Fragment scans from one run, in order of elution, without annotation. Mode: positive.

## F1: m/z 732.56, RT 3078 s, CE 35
Top (> 60 %): 570.37
Mid (5–25 %): 552.47

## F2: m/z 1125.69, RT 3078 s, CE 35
Top (> 60 %): 1066.59
High (25–60 %): 1067.64
Mid (5–25 %): 1106.63	1107.66	995.67

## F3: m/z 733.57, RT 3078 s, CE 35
Top (> 60 %): 571.45
Mid (5–25 %): 552.86	570.12	622.16	612.27	715.43	553.57	593.41
Low (≤ 5 %): 716.60

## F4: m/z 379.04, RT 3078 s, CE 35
Top (> 60 %): 310.99
High (25–60 %): 310.01

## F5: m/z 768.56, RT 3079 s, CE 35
Top (> 60 %): 589.40
High (25–60 %): 655.39	656.42	540.36
Mid (5–25 %): 570.80	571.53	751.23	337.49	740.62	559.38	541.55	733.22	654.71	524.60	311.20	739.94	750.35	684.80

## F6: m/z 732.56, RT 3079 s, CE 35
Top (> 60 %): 570.44
Mid (5–25 %): 552.51

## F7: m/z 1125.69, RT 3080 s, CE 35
Top (> 60 %): 1066.72	1067.65
Mid (5–25 %): 1106.65	1107.73	1066.05	996.64	995.59

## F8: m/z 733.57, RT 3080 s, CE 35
Top (> 60 %): 571.57	570.86
Mid (5–25 %): 715.97	553.46	715.14	622.27	620.94	425.02
Low (≤ 5 %): 391.69	552.49	275.52

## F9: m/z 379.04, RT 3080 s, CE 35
Top (> 60 %): 311.00
High (25–60 %): 310.02

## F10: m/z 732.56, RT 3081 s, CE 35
Top (> 60 %): 570.33
Mid (5–25 %): 552.62

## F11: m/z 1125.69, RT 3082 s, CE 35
Top (> 60 %): 1066.58	1067.62
Mid (5–25 %): 1107.68	1106.65	995.63	996.69

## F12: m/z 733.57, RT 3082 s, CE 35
Top (> 60 %): 571.50
Mid (5–25 %): 715.53	570.72	553.34
Low (≤ 5 %): 622.52

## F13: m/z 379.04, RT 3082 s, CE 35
Top (> 60 %): 310.97
High (25–60 %): 309.97

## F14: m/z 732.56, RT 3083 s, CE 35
Top (> 60 %): 570.40
Mid (5–25 %): 552.52

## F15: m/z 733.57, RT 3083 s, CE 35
Top (> 60 %): 571.42
Mid (5–25 %): 570.33	553.37	653.27	673.27	702.50
Low (≤ 5 %): 621.57	656.80	551.20	612.43	715.12	589.83

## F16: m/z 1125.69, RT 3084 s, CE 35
Top (> 60 %): 1066.78	1067.68
High (25–60 %): 1107.75
Mid (5–25 %): 1106.59	1065.89	996.60	995.67
Low (≤ 5 %): 1097.69	1039.73

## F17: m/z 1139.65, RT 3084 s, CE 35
Top (> 60 %): 1081.57
High (25–60 %): 1121.57
Low (≤ 5 %): 1010.60

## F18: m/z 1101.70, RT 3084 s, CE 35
Top (> 60 %): 665.27
High (25–60 %): 1083.66	647.30
Mid (5–25 %): 485.25	1043.47	891.28	486.22	970.54	607.39	339.08
Low (≤ 5 %): 988.40	504.23	372.23

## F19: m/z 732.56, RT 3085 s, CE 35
Top (> 60 %): 570.40
Mid (5–25 %): 552.41

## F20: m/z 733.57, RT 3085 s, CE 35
Top (> 60 %): 571.39
High (25–60 %): 570.41
Mid (5–25 %): 593.38	715.31	553.47	622.53	620.47	716.39
Low (≤ 5 %): 646.66	531.26	685.94

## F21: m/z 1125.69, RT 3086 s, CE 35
Top (> 60 %): 1066.64	1067.66
Mid (5–25 %): 1107.64	1106.65	995.67
Low (≤ 5 %): 996.62

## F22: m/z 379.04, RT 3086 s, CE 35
Top (> 60 %): 310.98
High (25–60 %): 309.98

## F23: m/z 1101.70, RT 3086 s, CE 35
Top (> 60 %): 665.34
High (25–60 %): 1083.65	647.28	485.28
Mid (5–25 %): 1043.45	891.32	892.44	607.28	598.26	970.53	486.35	339.19

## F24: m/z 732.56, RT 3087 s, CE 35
Top (> 60 %): 570.37
Mid (5–25 %): 552.42

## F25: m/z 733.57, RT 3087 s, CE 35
Top (> 60 %): 571.42
Mid (5–25 %): 570.45	612.20	621.87	505.60	609.59	553.62	377.29	622.47
Low (≤ 5 %): 551.73	522.40	576.38	479.52

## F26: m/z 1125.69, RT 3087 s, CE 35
Top (> 60 %): 1067.61	1066.57
High (25–60 %): 1107.67
Mid (5–25 %): 1106.61	995.71	996.78

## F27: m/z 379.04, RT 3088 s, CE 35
Top (> 60 %): 311.01
High (25–60 %): 310.01

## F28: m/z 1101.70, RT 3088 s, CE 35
Top (> 60 %): 665.31
High (25–60 %): 647.16	1083.76	485.23
Mid (5–25 %): 1043.51	607.17	1083.12	970.60	891.40	504.24	339.21	892.45
Low (≤ 5 %): 486.23	1073.50	988.59	745.18	632.33	536.33

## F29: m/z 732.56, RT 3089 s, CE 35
Top (> 60 %): 570.36
Mid (5–25 %): 552.55

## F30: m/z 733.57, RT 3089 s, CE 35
Top (> 60 %): 571.30
Mid (5–25 %): 570.31	553.58	612.43	701.23	593.50	705.73	611.48
Low (≤ 5 %): 715.77	571.92	702.29	621.78
